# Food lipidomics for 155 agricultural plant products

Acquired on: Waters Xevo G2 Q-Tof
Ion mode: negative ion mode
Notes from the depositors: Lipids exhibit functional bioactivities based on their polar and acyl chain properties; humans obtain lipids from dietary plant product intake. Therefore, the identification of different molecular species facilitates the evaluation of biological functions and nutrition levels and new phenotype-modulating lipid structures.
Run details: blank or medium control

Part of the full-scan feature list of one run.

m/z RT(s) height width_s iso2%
134.039 265 1.3e2 2 -
141.865 265 1.2e2 2 -
221.846 266 3.3e2 2 -
186.857 266 2.2e2 2 -
130.040 266 1.1e2 2 -
697.465 267 2.1e2 2 -
124.052 267 2.4e2 2 -
162.840 267 3.2e2 5 -
132.872 267 1.6e2 2 -
223.844 267 9.1e1 3 -
793.435 267 1.4e2 2 -
162.837 268 2.6e2 2 -
255.823 268 2.3e2 1 -
142.878 268 1.4e2 2 -
318.722 268 1.1e2 1 -
115.003 268 8.9e1 3 -
696.457 268 2.4e2 1 -
691.413 268 1.5e2 2 -
142.883 269 2.9e2 1 -
143.868 269 9.7e1 1 -
694.463 269 1.8e2 5 -
134.034 269 1.4e2 3 -
123.054 269 2.9e2 2 -
167.882 269 9.1e1 2 -
189.859 270 3.0e2 2 -
672.465 270 3.3e2 4 -
144.881 270 2.6e2 4 -
155.044 270 1.2e2 3 -
137.007 271 1.7e2 6 -
770.426 271 1.5e2 2 -
169.878 271 9.2e1 3 -
127.054 271 1.3e2 2 -
322.714 272 3.8e2 7 -
121.032 272 2.2e2 2 -
199.802 272 3.6e2 1 -
130.041 272 1.6e2 2 -
143.865 272 1.5e2 2 -
162.844 273 2.7e2 2 -
769.433 273 1.0e2 2 -
216.908 273 3.0e2 5 -
134.038 273 1.8e2 2 -
187.863 273 3.8e2 4 -
297.872 273 1.4e2 2 -
691.445 274 1.1e2 2 -
669.443 274 3.1e2 5 -
324.710 274 2.2e2 3 -
144.878 274 2.2e2 1 -
263.886 274 1.7e2 1 -
132.865 274 1.4e2 1 -
318.711 275 1.3e2 1 -
769.436 275 1.8e2 3 -
255.820 276 3.0e2 5 -
696.473 276 2.3e2 2 -
107.026 276 1.1e2 1 -
124.054 276 2.1e2 2 -
320.712 276 3.3e2 2 -
286.755 276 1.4e2 2 -
136.050 276 8.9e1 8 -
322.718 277 2.9e2 2 -
106.039 277 2.5e2 2 -
669.454 277 3.1e2 3 -
187.864 277 1.7e2 2 -
697.461 277 1.9e2 1 -
696.463 277 1.7e2 1 -
144.885 278 2.7e2 3 -
189.858 278 2.4e2 2 -
670.444 278 1.4e2 3 -
255.821 278 3.4e2 2 -
110.033 278 1.2e2 2 -
180.927 278 1.2e2 2 -
130.041 278 9.2e1 3 -
791.422 279 1.6e2 1 -
261.896 279 2.2e2 3 -
141.868 279 2.1e2 2 -
336.857 279 1.2e2 2 -
162.840 280 4.0e2 8 -
257.818 280 1.7e2 4 -
670.459 280 1.7e2 1 -
263.886 280 9.1e1 2 -
697.478 280 2.0e2 4 -
181.940 280 1.6e2 1 -
216.907 281 2.0e2 4 -
430.627 281 1.5e2 3 -
106.039 281 2.2e2 2 -
573.481 281 3.8e2 1 -
669.437 281 2.6e2 2 -
696.454 282 3.9e2 1 -
144.883 282 2.6e2 2 -
123.055 282 2.2e2 2 -
693.458 282 2.1e2 1 -
600.524 282 1.4e2 1 -
224.897 282 1.0e2 1 -
150.067 282 9.6e1 4 -
187.856 282 2.2e2 2 -
124.049 282 1.4e2 3 -
769.442 282 1.7e2 2 -
141.871 283 1.3e2 3 -
299.860 283 2.0e2 2 -
146.878 283 9.5e1 2 -
696.468 283 3.0e2 1 -
187.862 283 3.0e2 2 -
141.865 283 1.8e2 4 -
139.004 283 9.0e1 2 -
144.878 283 2.3e2 2 -
127.053 283 1.9e2 2 -
693.430 284 3.8e2 2 -
182.836 284 3.4e2 2 -
216.909 284 1.9e2 2 -
263.889 284 1.8e2 2 -
106.038 284 1.6e2 1 -
174.956 284 1.8e2 2 -
318.714 284 1.1e2 1 -
697.488 285 1.3e2 2 -
698.488 285 1.1e2 2 -
107.023 285 1.9e2 2 -
199.804 285 2.4e2 4 -
110.028 285 1.1e2 2 -
693.458 285 2.4e2 3 -
669.449 286 2.8e2 5 -
142.882 286 2.2e2 7 -
189.856 286 2.0e2 2 -
146.878 286 1.3e2 3 -
181.939 286 1.2e2 1 -
137.012 286 2.1e2 2 -
164.832 286 1.1e2 2 -
320.718 287 3.4e2 4 -
162.840 287 3.4e2 2 -
691.437 287 1.6e2 2 -
144.882 287 2.6e2 2 -
697.473 287 1.7e2 2 -
791.410 288 1.6e2 2 -
324.713 288 1.9e2 2 -
257.820 289 2.1e2 2 -
169.877 289 1.4e2 1 -
174.956 289 1.2e2 3 -
134.863 290 2.0e2 2 -
187.861 290 2.3e2 2 -
137.010 290 2.2e2 1 -
194.927 291 2.6e2 1 -
699.493 291 2.7e2 2 -
162.840 291 3.9e2 3 -
672.461 291 3.3e2 4 -
182.926 291 1.1e2 2 -
182.834 291 1.0e2 2 -
154.921 291 1.0e2 3 -
322.715 291 3.0e2 2 -
124.052 291 2.4e2 2 -
223.836 291 1.9e2 2 -
123.055 292 2.0e2 1 -
107.024 292 1.6e2 1 -
297.867 292 1.4e2 2 -
189.856 292 3.0e2 2 -
259.818 292 1.7e2 2 -
324.711 293 2.2e2 2 -
694.445 293 1.9e2 2 -
160.844 294 3.6e2 4 -
769.428 294 2.1e2 2 -
791.414 294 1.6e2 3 -
793.435 294 1.4e2 2 -
130.965 294 1.3e2 3 -
130.042 294 1.1e2 5 -
107.025 294 1.8e2 2 -
160.838 295 3.2e2 1 -
322.717 295 2.7e2 2 -
691.432 295 2.1e2 2 -
132.865 295 2.0e2 1 -
143.866 295 1.2e2 3 -
169.879 295 1.3e2 2 -
322.708 296 3.0e2 2 -
187.938 296 1.2e2 3 -
123.019 296 9.3e1 2 -
257.820 296 2.9e2 2 -
134.866 296 1.4e2 1 -
141.868 296 9.4e1 2 -
221.846 296 3.8e2 2 -
142.882 297 2.6e2 5 -
137.008 297 1.8e2 1 -
121.036 297 1.1e2 2 -
231.935 297 1.1e2 3 -
164.834 297 1.6e2 1 -
131.040 297 1.4e2 1 -
160.842 298 4.0e2 2 -
174.954 298 1.5e2 2 -
324.712 298 2.7e2 1 -
106.039 298 2.3e2 2 -
123.056 299 1.4e2 2 -
672.471 299 2.9e2 3 -
696.476 299 2.2e2 3 -
318.720 300 1.6e2 4 -
127.053 300 1.1e2 2 -
128.032 300 9.7e1 3 -
164.835 300 2.8e2 2 -
107.026 300 1.2e2 2 -
769.421 301 1.3e2 2 -
144.881 301 3.8e2 2 -
160.841 301 3.1e2 2 -
123.054 301 1.7e2 3 -
182.836 301 1.4e2 5 -
162.840 302 3.0e2 3 -
216.905 302 2.2e2 1 -
791.428 302 1.8e2 1 -
691.436 302 1.4e2 3 -
697.475 302 2.7e2 11 -
167.878 302 9.8e1 4 -
160.841 304 3.0e2 1 -
162.835 304 1.6e2 1 -
223.830 304 1.2e2 2 -
164.838 304 2.1e2 1 -
134.033 304 1.7e2 1 -
187.860 304 1.3e2 3 -
734.464 304 1.0e2 1 -
146.880 304 9.1e1 3 -
180.924 304 8.8e1 2 -
257.815 305 2.9e2 4 -
124.047 305 1.5e2 3 -
174.952 305 2.1e2 2 -
769.438 305 1.7e2 3 -
189.858 305 1.7e2 1 -
223.841 305 1.1e2 2 -
793.430 306 1.3e2 3 -
672.480 306 2.5e2 3 -
107.024 306 1.8e2 2 -
169.876 306 1.4e2 3 -
259.814 307 1.0e2 2 -
106.041 307 3.2e2 1 -
628.546 307 2.2e2 2 -
124.052 307 2.1e2 3 -
221.844 307 3.3e2 1 -
669.441 308 3.1e2 1 -
189.863 308 2.7e2 2 -
602.523 308 2.0e2 3 -
160.843 308 3.3e2 3 -
696.458 308 2.5e2 2 -
647.571 308 9.0e1 1 -
221.841 309 3.6e2 3 -
672.474 309 3.3e2 2 -
611.564 309 2.1e2 2 -
148.055 309 1.9e2 2 -
255.821 310 2.3e2 4 -
174.955 310 2.3e2 4 -
697.487 310 2.2e2 3 -
134.036 310 1.4e2 1 -
693.454 311 3.4e2 3 -
216.911 311 2.7e2 2 -
144.885 311 2.4e2 4 -
324.715 311 2.7e2 2 -
769.441 311 2.4e2 2 -
318.712 311 1.1e2 3 -
696.468 311 2.1e2 4 -
169.876 311 1.1e2 2 -
162.840 312 2.7e2 2 -
694.451 312 2.3e2 2 -
138.024 312 2.9e2 1 -
691.430 312 1.6e2 7 -
222.846 312 1.4e2 3 -
729.426 312 1.3e2 2 -
255.827 313 2.3e2 2 -
174.952 313 1.8e2 2 -
134.038 313 1.8e2 2 -
734.464 313 1.2e2 2 -
263.887 313 2.3e2 4 -
791.417 313 2.1e2 5 -
181.934 314 3.3e2 3 -
322.713 314 3.2e2 6 -
137.012 314 2.0e2 3 -
938.531 314 1.1e2 4 -
194.926 314 2.3e2 5 -
813.367 315 1.8e2 3 -
694.449 315 1.7e2 3 -
123.052 315 1.6e2 3 -
146.966 315 1.0e2 2 -
160.843 315 3.8e2 3 -
167.880 315 9.0e1 1 -
937.525 315 2.1e2 1 -
113.001 315 1.9e2 3 -
261.887 315 1.3e2 3 -
299.863 315 1.8e2 4 -
162.844 316 3.6e2 2 -
696.463 316 3.1e2 4 -
134.033 316 1.6e2 1 -
199.810 316 2.6e2 2 -
694.456 316 1.8e2 2 -
324.712 316 1.9e2 3 -
146.879 316 1.3e2 1 -
110.043 316 9.5e1 2 -
318.716 317 1.5e2 2 -
120.058 317 1.3e2 2 -
142.882 317 2.8e2 3 -
136.053 317 1.6e2 2 -
216.912 318 3.4e2 5 -
162.836 318 3.2e2 2 -
189.855 318 1.9e2 1 -
141.866 318 1.0e2 2 -
137.012 318 2.6e2 2 -
164.834 318 1.2e2 2 -
124.055 318 1.1e2 2 -
221.844 318 3.8e2 2 -
322.704 318 1.8e2 2 -
324.706 318 1.0e2 2 -
698.468 319 1.9e2 2 -
771.430 319 1.1e2 1 -
107.027 319 1.4e2 2 -
123.052 319 1.1e2 2 -
286.755 319 1.5e2 2 -
693.450 320 3.7e2 2 -
216.905 320 3.1e2 1 -
106.040 320 2.8e2 1 -
257.821 320 3.1e2 2 -
174.956 320 2.2e2 2 -
122.037 320 1.6e2 2 -
261.893 320 1.1e2 3 -
669.456 320 3.9e2 1 -
187.864 320 1.9e2 3 -
134.039 320 2.1e2 1 -
757.448 320 1.1e2 2 -
322.712 321 3.4e2 1 -
318.721 321 1.6e2 2 -
134.863 321 1.2e2 3 -
755.422 321 9.9e1 3 -
322.717 322 2.9e2 2 -
696.458 322 2.4e2 1 -
134.034 322 1.8e2 2 -
815.412 322 1.4e2 3 -
756.452 322 1.0e2 2 -
697.473 322 2.5e2 3 -
125.035 322 1.6e2 2 -
669.443 322 2.7e2 2 -
162.838 322 3.3e2 2 -
141.866 322 2.8e2 2 -
144.881 322 2.2e2 2 -
143.866 322 1.5e2 2 -
216.914 323 2.8e2 1 -
106.040 323 2.0e2 2 -
150.065 323 1.8e2 1 -
124.052 323 1.5e2 3 -
148.050 323 1.4e2 2 -
186.857 323 1.3e2 1 -
137.011 324 2.2e2 1 -
120.054 324 8.7e1 2 -
255.821 324 3.0e2 3 -
201.804 324 1.8e2 1 -
144.884 325 3.4e2 3 -
694.460 325 1.7e2 1 -
795.433 325 9.4e1 1 -
322.707 325 3.6e2 1 -
669.445 325 2.9e2 3 -
763.441 325 9.3e1 2 -
121.038 325 8.6e1 3 -
162.839 325 2.8e2 2 -
106.041 325 1.4e2 1 -
259.814 325 1.4e2 1 -
696.458 326 2.9e2 1 -
142.882 326 2.6e2 5 -
187.865 326 1.7e2 1 -
324.714 326 2.8e2 2 -
697.489 326 3.4e2 4 -
318.716 326 1.2e2 1 -
146.970 327 2.8e2 1 -
691.438 327 2.6e2 1 -
320.717 327 3.8e2 4 -
322.714 327 3.2e2 2 -
696.469 328 3.5e2 2 -
669.440 328 1.8e2 3 -
107.028 328 1.6e2 2 -
221.845 329 4.0e2 3 -
692.423 329 9.8e1 1 -
124.052 329 1.1e2 2 -
263.892 329 1.0e2 3 -
110.036 329 1.7e2 4 -
146.964 329 1.5e2 3 -
137.009 330 2.6e2 2 -
673.479 330 2.4e2 3 -
146.968 330 1.1e2 2 -
138.017 330 9.5e1 2 -
142.882 330 2.1e2 1 -
132.870 330 1.6e2 2 -
297.874 330 1.5e2 3 -
148.053 330 1.2e2 1 -
123.055 331 2.8e2 4 -
259.813 331 1.7e2 1 -
759.478 331 1.2e2 1 -
257.822 331 3.2e2 2 -
106.041 331 1.8e2 1 -
134.037 332 1.2e2 2 -
139.007 332 1.4e2 3 -
162.840 332 2.9e2 3 -
130.039 333 1.3e2 2 -
255.826 333 1.5e2 2 -
259.820 333 1.1e2 1 -
181.941 333 1.7e2 1 -
769.430 334 2.0e2 1 -
107.024 334 3.2e2 2 -
194.925 334 8.7e1 3 -
182.842 334 2.1e2 3 -
123.057 334 1.8e2 2 -
693.454 334 3.2e2 8 -
144.886 334 2.0e2 2 -
137.006 334 1.5e2 1 -
136.047 334 1.4e2 2 -
160.840 335 3.3e2 7 -
